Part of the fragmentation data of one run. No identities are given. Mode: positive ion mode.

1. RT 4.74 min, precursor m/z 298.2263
296.2051	13
198.0931	6
186.0910	6
185.0848	4
184.0771	10
173.0833	16
172.0775	77
160.0748	13
159.0699	100
158.0634	4

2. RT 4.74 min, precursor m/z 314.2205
198.0935	21
188.0729	19
184.0768	65
183.0693	15
175.0648	44
172.0773	37
162.0565	17
160.0741	24
159.0696	100
158.0625	17

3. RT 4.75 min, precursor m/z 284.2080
202.0901	9
200.0731	8
188.0712	18
186.0572	100
184.0777	10
175.0628	43
174.0583	6
172.0765	7
147.0681	6
146.0619	12

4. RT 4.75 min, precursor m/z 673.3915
539.2427	11
527.3170	35
503.2562	20
382.2618	13
381.2610	100
375.2237	9
316.1046	11
315.1087	76
169.0396	10
158.9884	9

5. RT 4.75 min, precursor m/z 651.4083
293.1231	5
239.0930	6
189.1487	6
172.1425	15
171.1389	95
153.1294	100
147.0705	5
135.1186	29
101.0586	7
85.0287	10

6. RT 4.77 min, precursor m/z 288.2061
286.1868	43
202.0890	5
189.0784	9
188.0729	31
187.0603	5
186.0581	30
176.0693	16
175.0662	100
147.0702	17
146.0620	9

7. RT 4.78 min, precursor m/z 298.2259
296.2039	45
211.1011	11
210.0914	19
198.0921	20
184.0781	16
183.0707	12
175.0642	12
173.0817	27
172.0781	58
159.0708	100

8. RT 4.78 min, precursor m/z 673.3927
528.3212	17
527.3176	42
505.2500	13
503.2365	42
382.2716	30
381.2650	82
315.1059	100
211.1327	22
152.0576	14
129.0516	14

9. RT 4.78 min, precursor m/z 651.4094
293.1280	5
239.0924	9
189.1498	9
172.1433	7
171.1401	100
153.1299	66
153.0567	7
147.0636	8
135.1209	15
111.0476	5

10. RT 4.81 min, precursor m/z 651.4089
275.1164	5
257.1082	5
239.0929	8
189.1500	21
172.1427	6
171.1395	85
154.1330	9
153.1299	100
147.0667	5
135.1184	29

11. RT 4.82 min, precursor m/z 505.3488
505.3501	6
352.1434	6
296.3227	7
239.0865	5
171.1349	17
163.1465	6
153.1302	100
136.1187	11
135.1196	8
115.0787	6

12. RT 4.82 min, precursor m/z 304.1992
304.1948	39
302.2111	100
301.2355	13
202.0922	12
188.0780	8
186.0878	13
176.0606	8
175.0620	76
159.0703	8
127.0392	6

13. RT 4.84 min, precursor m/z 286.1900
202.0887	7
200.0727	8
189.0782	7
188.0720	18
187.0616	12
186.0573	100
176.0682	7
175.0651	67
147.0695	10
146.0621	15

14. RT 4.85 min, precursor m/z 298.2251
296.2026	26
210.0922	19
198.0943	20
196.0755	12
186.0898	14
185.0850	37
184.0769	52
173.0825	14
172.0777	76
159.0691	100

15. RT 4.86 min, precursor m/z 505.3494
177.0089	5
171.1395	53
154.1316	27
153.1294	100
135.1171	31
109.1068	6
107.0857	7
97.0685	5
95.0863	5
81.0718	5

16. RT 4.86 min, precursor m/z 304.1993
304.1957	27
302.2137	100
301.2367	28
216.1109	6
188.0718	14
176.0722	13
175.0628	25
162.0527	14
159.0702	29
146.0684	6

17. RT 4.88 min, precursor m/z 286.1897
202.0881	7
201.0790	5
200.0736	7
188.0718	16
187.0593	11
186.0577	100
175.0651	43
174.0589	4
147.0678	7
146.0614	11

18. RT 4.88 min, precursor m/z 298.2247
296.2026	52
210.0893	13
198.0911	15
186.0907	15
185.0833	37
184.0768	100
172.0778	51
168.0820	16
160.0749	12
159.0701	84

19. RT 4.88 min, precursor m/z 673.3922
527.3179	33
503.2488	77
382.2661	27
381.2635	100
357.1884	12
333.1197	17
316.1128	20
315.1062	98
211.1372	20
169.0527	16

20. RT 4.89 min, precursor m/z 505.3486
180.2120	8
172.1497	11
171.1361	47
154.1338	15
153.1296	100
135.1194	15
111.0462	7
109.1003	6
107.0857	19
98.0696	6

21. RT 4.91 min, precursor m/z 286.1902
202.0901	5
200.0732	8
188.0727	20
187.0591	12
186.0575	100
176.0669	4
175.0649	37
174.0555	8
147.0672	6
146.0618	9

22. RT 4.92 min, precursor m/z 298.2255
296.2023	18
211.1003	8
210.0949	10
198.0944	8
186.0920	14
185.0851	48
184.0771	100
172.0768	45
168.0854	7
159.0694	75

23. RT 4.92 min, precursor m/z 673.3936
673.3843	100
528.3171	13
527.3249	30
503.2542	38
382.2664	16
381.2609	86
333.1170	20
316.1121	14
315.1093	42
211.1314	30

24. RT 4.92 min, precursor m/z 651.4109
293.1245	7
257.1049	5
239.0952	10
189.1489	7
171.1403	77
154.1334	12
153.1291	100
135.1187	18
111.0457	6
83.0509	6

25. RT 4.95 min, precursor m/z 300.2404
298.2194	100
198.0926	4
186.0897	9
185.0839	22
184.0765	37
173.0827	5
172.0777	31
168.0824	3
160.0745	5
159.0704	47

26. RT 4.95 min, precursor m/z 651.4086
275.1142	8
257.1049	5
239.0952	8
189.1483	11
172.1441	10
171.1401	87
153.1289	100
153.0524	5
135.1201	17
129.0595	5

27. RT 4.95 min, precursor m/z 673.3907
673.3809	88
527.3182	19
504.2492	7
503.2450	29
382.2704	13
381.2624	100
357.1755	13
333.1177	12
315.1073	77
211.1317	11

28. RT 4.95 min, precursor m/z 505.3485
189.1479	3
172.1382	3
171.1397	34
153.1283	100
135.1161	15
107.0856	8
69.0702	6

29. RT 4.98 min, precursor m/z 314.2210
312.2319	43
198.0923	21
188.0720	49
184.0771	17
176.0708	16
175.0636	100
174.0575	19
172.0785	22
159.0697	58
146.0629	28

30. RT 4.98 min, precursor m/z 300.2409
298.2197	100
198.0943	4
186.0899	7
185.0836	17
184.0777	27
173.0833	3
172.0779	21
160.0721	5
159.0703	48

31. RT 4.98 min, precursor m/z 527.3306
405.2237	13
382.2650	23
381.2651	100
358.1978	26
357.1918	67
314.1043	12
267.1038	12
260.1698	11
211.1310	97
169.0503	19

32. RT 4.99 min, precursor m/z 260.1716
223.1100	13
198.0903	8
188.0747	39
186.0552	12
176.0688	14
175.0651	100
174.0707	9
162.0572	11
159.0608	8
147.0672	13

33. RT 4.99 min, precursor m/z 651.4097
317.2072	11
275.1042	13
239.0930	11
201.0708	11
171.1388	66
163.0568	11
154.1315	16
153.1281	100
135.1201	35
129.0553	11

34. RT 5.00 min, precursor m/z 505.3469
189.1506	5
171.1396	40
154.1304	9
153.1292	100
135.1173	35
111.1133	7
107.0856	4
97.0638	4
85.0270	4
79.0529	4

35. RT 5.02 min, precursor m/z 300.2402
298.2188	100
198.0943	5
186.0906	10
185.0850	22
184.0767	45
173.0825	6
172.0774	27
160.0736	6
159.0702	47
158.0579	3

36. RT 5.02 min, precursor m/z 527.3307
383.2925	14
382.2661	33
381.2589	100
358.1991	20
357.1897	75
330.1654	14
211.1324	77
209.0113	12
187.0605	56
153.1283	11

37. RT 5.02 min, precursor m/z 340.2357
340.2316	100
214.1036	13
210.0985	14
198.0796	17
197.0869	15
188.0724	15
186.0573	38
184.0764	32
183.0812	15
159.0682	14

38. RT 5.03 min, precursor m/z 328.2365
328.2324	24
326.2489	100
310.2282	9
199.0940	9
198.0904	12
188.0690	11
175.0639	15
172.0782	35
159.0693	31
158.0611	12

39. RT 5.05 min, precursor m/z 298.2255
199.1036	4
198.0957	10
186.0913	20
185.0844	58
184.0776	100
173.0848	6
172.0782	33
168.0826	14
160.0739	12
159.0699	61

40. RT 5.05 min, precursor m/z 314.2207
312.2268	35
198.0928	25
188.0720	57
184.0763	24
175.0634	100
172.0767	37
160.0771	22
159.0701	65
158.0589	17
146.0619	28

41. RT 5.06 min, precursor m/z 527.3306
383.2675	10
382.2680	15
381.2610	100
358.1946	14
357.1897	87
211.1350	51
201.1252	8
187.0562	13
169.0526	8
71.0548	8

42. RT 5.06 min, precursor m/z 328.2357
326.2494	100
214.1215	9
198.0904	9
188.0696	10
184.0799	6
175.0623	10
173.0797	17
172.0777	29
160.0723	8
159.0693	27

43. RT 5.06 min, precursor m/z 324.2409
200.1050	28
199.0970	37
198.0921	66
196.0832	24
185.0857	27
184.0788	43
172.0757	100
168.0823	14
160.0699	43
159.0693	72

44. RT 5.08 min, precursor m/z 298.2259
199.0983	3
198.0930	13
186.0906	17
185.0840	46
184.0781	69
173.0841	11
172.0768	53
168.0831	15
160.0747	11
159.0698	100

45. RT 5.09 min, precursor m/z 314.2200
189.0783	29
188.0720	50
186.0906	36
184.0774	37
175.0622	100
174.0578	22
172.0772	20
162.0563	30
159.0682	89
146.0607	28

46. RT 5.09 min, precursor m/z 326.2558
324.2346	100
210.0894	11
198.0898	17
186.0928	10
185.0831	19
184.0775	23
173.0843	11
172.0768	71
160.0775	12
159.0690	51

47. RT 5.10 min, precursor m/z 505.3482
172.1410	7
171.1392	57
154.1310	13
153.1291	100
136.1197	5
135.1173	34
107.0881	6
93.0701	3

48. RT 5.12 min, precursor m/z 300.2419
298.2186	61
214.1199	5
186.0879	10
185.0831	15
184.0765	30
173.0832	9
172.0765	58
160.0721	11
159.0700	100

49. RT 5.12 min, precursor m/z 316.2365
314.2135	73
198.0932	9
188.0708	34
186.0915	33
176.0672	7
175.0632	42
172.0795	18
162.0568	20
160.0727	13
159.0691	100

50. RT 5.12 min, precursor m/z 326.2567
324.2334	100
199.0982	8
198.0932	44
186.0918	17
185.0840	19
184.0749	46
183.0691	11
173.0824	16
172.0774	87
159.0700	47

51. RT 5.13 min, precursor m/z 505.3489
171.1388	50
154.1319	8
153.1282	100
136.1253	6
135.1182	20
111.1166	4
107.0909	3

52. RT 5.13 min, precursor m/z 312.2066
245.1053	7
214.0910	8
188.0722	45
186.0575	14
184.0707	8
175.0649	100
174.0540	13
167.0443	7
146.0626	16
128.0610	8

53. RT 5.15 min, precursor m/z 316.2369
314.2143	67
214.1262	9
188.0742	15
186.0898	23
175.0649	41
172.0784	13
162.0563	22
159.0691	100
158.0591	15
146.0613	9

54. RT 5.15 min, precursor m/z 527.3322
382.2629	27
381.2624	100
363.2576	5
358.1972	9
357.1917	59
212.1335	14
211.1333	31
169.0451	11
153.1282	6
144.0388	5

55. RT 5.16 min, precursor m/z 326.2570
324.2328	100
200.1050	12
199.1002	13
198.0939	30
186.0911	20
185.0865	33
184.0771	19
173.0841	16
172.0773	94
159.0676	36

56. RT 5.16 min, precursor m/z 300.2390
298.2194	100
203.1732	12
186.2252	11
186.0567	22
185.0787	25
184.0775	44
172.0836	45
160.0753	15
159.0717	29
146.0615	12

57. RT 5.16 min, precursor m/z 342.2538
340.2254	45
324.2328	18
200.1044	30
198.0933	27
184.0764	44
175.0616	21
172.0784	17
162.0551	20
159.0705	100
158.0625	25

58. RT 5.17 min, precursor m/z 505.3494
172.1435	5
171.1386	51
154.1320	7
153.1288	100
135.1176	28
111.1170	9
97.0674	6
95.0880	5
93.0708	3
83.0870	4

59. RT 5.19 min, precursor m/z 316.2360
314.2145	52
188.0731	11
186.0909	18
176.0688	10
175.0649	57
172.0763	25
162.0569	23
160.0713	10
159.0703	100
158.0594	10

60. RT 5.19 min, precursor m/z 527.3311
382.2699	18
381.2629	100
358.1913	7
357.1896	61
263.0435	6
227.0404	7
212.1388	11
211.1332	44
187.0611	19
169.0526	6

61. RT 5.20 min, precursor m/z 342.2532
340.2323	65
324.2321	23
200.1105	17
198.0936	28
188.0754	21
184.0795	26
173.0792	28
172.0756	100
159.0696	77
158.0620	18

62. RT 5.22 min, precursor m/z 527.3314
520.8989	9
382.2609	24
381.2627	100
359.1903	13
358.1925	26
357.1897	84
212.1365	12
211.1306	98
187.0583	15
169.0468	9

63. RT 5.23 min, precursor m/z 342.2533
340.2323	64
324.2303	21
214.0927	24
198.0921	27
196.0802	25
184.0770	23
172.0764	85
162.0579	42
160.0715	22
159.0710	100

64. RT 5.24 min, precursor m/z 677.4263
239.0906	30
199.1724	86
181.1619	87
179.1391	24
172.1403	34
171.1390	75
163.1494	25
161.1333	28
153.1286	100
137.1367	24

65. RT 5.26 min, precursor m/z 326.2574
324.2337	100
199.0970	8
198.0933	50
186.0940	9
185.0846	20
184.0768	29
183.0678	7
173.0830	20
172.0766	63
159.0684	37

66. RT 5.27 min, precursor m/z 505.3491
171.1403	47
154.1309	15
153.1296	100
135.1191	21
111.1164	5
97.0673	6
95.0868	5
83.0869	4

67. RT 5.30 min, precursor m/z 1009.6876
359.2814	12
341.2707	10
293.1251	10
239.0943	5
189.1497	35
172.1436	11
171.1396	100
154.1283	6
153.1291	46
135.1158	9

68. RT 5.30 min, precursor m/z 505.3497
171.1398	45
154.1326	9
153.1287	100
135.1180	25
111.1153	3
109.1013	4
97.0654	3

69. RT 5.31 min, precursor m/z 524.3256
433.2453	12
415.2343	13
381.2581	100
357.1944	79
211.1340	50
172.1660	12
171.1413	34
169.0425	39
158.9962	15
153.1279	27

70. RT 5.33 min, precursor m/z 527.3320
382.2656	21
381.2642	98
358.1914	12
357.1880	100
355.2109	8
298.2119	7
212.1293	8
211.1325	50
187.0520	17
169.0510	7

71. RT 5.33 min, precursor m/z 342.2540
324.2317	29
198.0872	18
186.0907	18
185.0766	25
184.0761	20
175.0615	22
172.0775	34
160.0719	21
159.0708	100
158.0611	18

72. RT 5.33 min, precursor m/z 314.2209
312.2182	37
296.3326	20
203.0365	20
188.0721	66
187.0608	34
186.0565	38
175.0625	100
170.0924	25
146.0607	31
120.0474	29

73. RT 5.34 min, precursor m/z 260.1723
188.0691	27
176.0656	10
175.0629	100
167.0360	10
163.0645	13
162.0487	15
147.0675	22
146.0610	13
144.0385	11
104.0504	15

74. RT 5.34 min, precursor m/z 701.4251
555.3584	33
503.2497	34
411.3017	14
409.2937	86
357.1967	19
333.1158	18
317.1450	14
315.1030	100
239.1645	15
211.1299	22

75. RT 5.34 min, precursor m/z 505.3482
189.1501	8
172.1408	5
171.1378	16
154.1351	5
153.1282	100
136.1182	4
135.1201	9
101.0648	4
95.0878	10
73.0311	4

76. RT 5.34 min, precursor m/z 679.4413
239.0917	18
200.1754	25
199.1707	100
182.1681	18
181.1610	88
171.1404	84
163.1494	50
153.1292	97
153.0556	17
135.1199	28

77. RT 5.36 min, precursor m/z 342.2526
324.2358	37
243.1537	17
227.1360	17
214.1222	21
188.0722	43
186.0887	34
175.0644	49
172.0787	44
159.0697	100
146.0576	48

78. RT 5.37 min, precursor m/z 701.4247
556.3594	16
555.3552	41
503.2462	44
410.2961	15
409.2944	95
316.1097	13
315.1060	100
248.1287	11
212.1279	15
211.1306	17

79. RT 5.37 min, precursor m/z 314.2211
312.2227	28
230.1141	16
198.0944	21
189.0766	34
188.0730	54
186.0581	54
175.0623	100
174.0552	31
172.0790	20
132.0443	16

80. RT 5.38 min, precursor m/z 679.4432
201.0779	14
199.1705	100
189.1508	12
182.1663	15
181.1596	62
171.1393	96
163.1507	40
153.1294	76
147.0693	16
135.1168	34

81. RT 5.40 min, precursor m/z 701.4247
555.3597	28
531.2737	12
503.2433	18
410.2906	22
409.2913	86
333.1254	30
316.1272	16
315.1041	100
239.1605	13
169.0501	11

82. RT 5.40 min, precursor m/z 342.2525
324.2245	55
229.1446	22
198.0991	41
186.0888	40
183.0551	16
176.0680	45
175.0684	19
173.0824	39
172.0765	75
159.0698	100

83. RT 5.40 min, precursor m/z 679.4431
275.1136	16
239.0906	21
199.1705	97
181.1599	93
171.1399	96
163.1489	37
154.1323	11
153.1288	100
135.1160	18
129.0585	12

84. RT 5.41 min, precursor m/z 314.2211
312.2004	84
296.3331	48
200.0749	34
188.0685	40
186.0587	93
184.0655	30
175.0624	100
174.0551	79
159.0687	34
147.0654	43

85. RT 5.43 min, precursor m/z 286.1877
202.0893	19
201.0704	9
188.0709	53
187.0580	11
186.0561	94
175.0651	100
174.0550	11
147.0733	9
146.0587	28
142.0717	10

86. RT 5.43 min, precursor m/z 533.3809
199.1681	31
182.1677	17
181.1614	31
171.1406	76
163.1498	23
162.1380	19
161.1363	22
153.1268	100
135.1172	28
95.0854	18

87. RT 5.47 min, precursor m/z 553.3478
433.2522	8
409.2809	13
408.2815	27
407.2798	100
358.1971	20
357.1867	76
253.1109	9
212.1320	9
211.1324	62
187.0599	24

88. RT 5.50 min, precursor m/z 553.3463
409.2907	29
408.2787	36
407.2802	87
358.1978	39
357.1910	100
313.2231	16
295.3241	20
237.1545	18
211.1311	87
169.0452	23

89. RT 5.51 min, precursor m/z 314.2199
312.1905	19
237.0695	11
201.0705	11
200.0762	14
188.0730	59
186.0592	57
175.0621	100
174.0560	15
172.0706	17
147.0634	12

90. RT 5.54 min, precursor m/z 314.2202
312.2024	24
202.0910	17
200.0776	11
189.0791	27
188.0684	35
187.0610	14
186.0559	38
175.0639	100
146.0630	32
72.0845	12

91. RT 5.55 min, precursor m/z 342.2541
340.2484	67
249.1266	58
226.1189	70
212.1093	83
199.0961	70
188.0720	100
186.0613	90
175.0810	48
159.0686	82
158.0653	48

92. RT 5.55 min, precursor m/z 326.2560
289.1277	37
285.2465	19
224.0566	19
219.7426	22
185.0823	48
184.0771	76
172.0763	100
168.0841	21
159.0640	60
128.0467	21

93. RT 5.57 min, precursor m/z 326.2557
324.2619	31
242.1513	13
235.1015	20
190.0346	33
186.0880	23
184.0784	21
172.0801	100
160.0753	21
159.0735	19
158.0575	15

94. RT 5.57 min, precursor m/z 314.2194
246.1151	23
244.1292	39
198.0903	24
192.0634	22
189.0788	42
188.0694	22
187.0700	28
186.0589	23
175.0635	100
159.0623	22

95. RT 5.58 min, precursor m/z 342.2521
340.2350	100
209.0849	28
200.0689	26
189.0717	30
188.0679	72
186.0600	46
184.0764	73
175.0619	28
159.0688	44
158.0736	29

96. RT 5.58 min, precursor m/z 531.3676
179.1413	30
171.1388	27
161.1333	41
154.1324	17
153.1290	100
137.1345	23
135.1186	33
107.0861	15
95.0874	20
81.0703	8

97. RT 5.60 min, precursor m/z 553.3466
409.2889	11
408.2858	12
407.2786	100
358.1913	12
357.1906	69
239.1546	7
212.1352	7
211.1320	75
187.0581	14
169.0485	7

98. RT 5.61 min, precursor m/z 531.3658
199.1729	16
179.1455	51
171.1385	61
163.1486	20
161.1327	72
153.1283	100
137.1323	48
135.1171	29
95.0897	15
81.0718	23

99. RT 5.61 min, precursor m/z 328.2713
326.2505	100
273.1442	15
257.8412	12
228.0959	12
201.0800	11
186.0928	18
185.0802	28
184.0784	39
172.0715	23
159.0686	39

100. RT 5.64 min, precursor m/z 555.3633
553.3340	64
409.2906	100
408.2828	16
407.2755	45
385.2192	26
383.1952	20
358.1871	25
357.1873	62
240.1614	14
211.1318	52

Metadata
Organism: Pseudomonas aeruginosa
MS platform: microTOF LC
Genotype: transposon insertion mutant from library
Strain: PA14
Extract: ethyl acetate/methanol
Title: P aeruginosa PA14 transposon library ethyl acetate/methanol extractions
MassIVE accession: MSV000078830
